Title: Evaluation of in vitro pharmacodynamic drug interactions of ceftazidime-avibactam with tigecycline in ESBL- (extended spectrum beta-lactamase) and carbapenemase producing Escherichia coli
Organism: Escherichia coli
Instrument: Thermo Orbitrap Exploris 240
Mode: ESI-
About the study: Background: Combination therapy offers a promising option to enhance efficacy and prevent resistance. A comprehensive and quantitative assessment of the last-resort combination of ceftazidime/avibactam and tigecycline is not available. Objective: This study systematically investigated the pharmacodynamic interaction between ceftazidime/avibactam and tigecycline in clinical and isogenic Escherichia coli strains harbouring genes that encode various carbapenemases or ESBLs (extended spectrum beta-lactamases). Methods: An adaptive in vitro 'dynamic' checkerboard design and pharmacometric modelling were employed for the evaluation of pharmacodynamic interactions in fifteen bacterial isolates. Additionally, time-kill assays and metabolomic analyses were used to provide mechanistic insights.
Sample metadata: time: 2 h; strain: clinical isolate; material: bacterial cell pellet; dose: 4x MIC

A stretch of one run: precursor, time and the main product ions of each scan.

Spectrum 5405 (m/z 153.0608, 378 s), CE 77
abundant (over 30%): [47.9996]
less abundant (5 to 30%): [46.9962]

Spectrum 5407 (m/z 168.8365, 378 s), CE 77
abundant (over 30%): [168.8367]
low abundance (up to 5%): [59.5478,159.4980,48.1792,74.3187,99.7209,81.2107,57.3028,95.0372,76.8302,41.6834,59.6790]

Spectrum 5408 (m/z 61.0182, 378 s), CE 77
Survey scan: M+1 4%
abundant (over 30%): [61.0182]

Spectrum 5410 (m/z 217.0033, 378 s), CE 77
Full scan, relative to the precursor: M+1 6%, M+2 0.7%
abundant (over 30%): [59.0139,174.9928]
less abundant (5 to 30%): [217.0039]

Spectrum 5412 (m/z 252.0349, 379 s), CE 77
abundant (over 30%): [154.0588,136.2605,156.4107,207.8346,78.4467,82.3834]

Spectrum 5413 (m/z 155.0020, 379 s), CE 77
abundant (over 30%): [48.9989,47.9997]
less abundant (5 to 30%): [64.8471,54.3879]

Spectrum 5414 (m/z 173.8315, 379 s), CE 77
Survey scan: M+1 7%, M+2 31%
abundant (over 30%): [173.8325,74.1720,47.4298,87.1076,56.9931,89.4685]

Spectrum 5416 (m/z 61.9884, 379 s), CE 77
abundant (over 30%): [61.9885]
less abundant (5 to 30%): [45.9935]

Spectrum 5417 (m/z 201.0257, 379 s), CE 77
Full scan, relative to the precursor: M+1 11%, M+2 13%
abundant (over 30%): [59.0140]
less abundant (5 to 30%): [157.0352,201.0260]

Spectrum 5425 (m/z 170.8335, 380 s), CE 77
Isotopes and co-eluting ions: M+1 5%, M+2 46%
abundant (over 30%): [170.8336]
low abundance (up to 5%): [121.0371,79.5452,62.5154,42.6718,141.7956,92.0101,47.4370,117.2444]

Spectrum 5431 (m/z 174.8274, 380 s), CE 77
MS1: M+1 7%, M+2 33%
abundant (over 30%): [174.8288]
less abundant (5 to 30%): [59.0141,154.1490,42.0453,85.9555]

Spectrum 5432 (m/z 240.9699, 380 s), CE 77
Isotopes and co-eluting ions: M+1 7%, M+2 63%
abundant (over 30%): [59.0139]
less abundant (5 to 30%): [170.0741,71.7478,65.3658,102.5190,56.3072,85.7453]

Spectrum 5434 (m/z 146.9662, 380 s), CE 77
abundant (over 30%): [61.9885]

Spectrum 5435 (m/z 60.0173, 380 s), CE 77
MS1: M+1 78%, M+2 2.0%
abundant (over 30%): [60.0173]

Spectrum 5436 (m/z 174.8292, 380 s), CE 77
abundant (over 30%): [174.8287]
less abundant (5 to 30%): [50.5156,117.1190]
low abundance (up to 5%): [42.2377,77.1940,44.2486,53.0558]

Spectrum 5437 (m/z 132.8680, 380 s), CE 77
abundant (over 30%): [132.8681]
low abundance (up to 5%): [45.0717,43.0384,56.0420]

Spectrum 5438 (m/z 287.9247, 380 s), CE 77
abundant (over 30%): [251.9487,154.0585]
less abundant (5 to 30%): [96.9089,61.0130]

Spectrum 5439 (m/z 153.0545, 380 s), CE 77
abundant (over 30%): [47.9995]
less abundant (5 to 30%): [46.9963,98.0380]
low abundance (up to 5%): [93.8594]

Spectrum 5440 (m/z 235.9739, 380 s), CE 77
abundant (over 30%): [59.0139,154.0578]
less abundant (5 to 30%): [106.9714,128.9666,66.9578]

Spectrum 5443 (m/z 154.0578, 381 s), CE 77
abundant (over 30%): [47.9995]
low abundance (up to 5%): [154.0578]

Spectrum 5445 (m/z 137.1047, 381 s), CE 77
abundant (over 30%): [137.1048]
low abundance (up to 5%): [80.1112,94.9805,40.9559]

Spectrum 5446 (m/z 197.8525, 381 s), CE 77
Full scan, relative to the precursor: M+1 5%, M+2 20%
abundant (over 30%): [61.9885]

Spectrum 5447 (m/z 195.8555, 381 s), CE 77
abundant (over 30%): [61.9885]

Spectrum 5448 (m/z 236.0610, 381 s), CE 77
abundant (over 30%): [59.0139,154.0575]
less abundant (5 to 30%): [53.8550,73.2619,174.4462]

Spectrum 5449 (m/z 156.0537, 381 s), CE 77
abundant (over 30%): [49.9953]
less abundant (5 to 30%): [47.9996,92.7807,149.7623,132.7584,65.4545,51.4679,60.7667,131.6276,63.9701,140.2561,47.3762]

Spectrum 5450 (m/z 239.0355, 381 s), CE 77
abundant (over 30%): [61.9884]
less abundant (5 to 30%): [77.8715,94.0856]

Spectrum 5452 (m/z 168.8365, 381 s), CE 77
abundant (over 30%): [168.8366]
low abundance (up to 5%): [51.3938,97.9798,127.5386,137.5521,45.1119]

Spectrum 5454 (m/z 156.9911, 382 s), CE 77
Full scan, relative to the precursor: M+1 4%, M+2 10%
abundant (over 30%): [59.0140]
less abundant (5 to 30%): [58.1447,76.5246,73.9244,97.6500]

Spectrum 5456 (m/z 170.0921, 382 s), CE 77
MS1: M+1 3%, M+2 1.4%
abundant (over 30%): [153.0658,170.0927,72.0096]
less abundant (5 to 30%): [109.0760]

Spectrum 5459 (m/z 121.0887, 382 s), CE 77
abundant (over 30%): [121.0887]
less abundant (5 to 30%): [52.9613,101.0192]
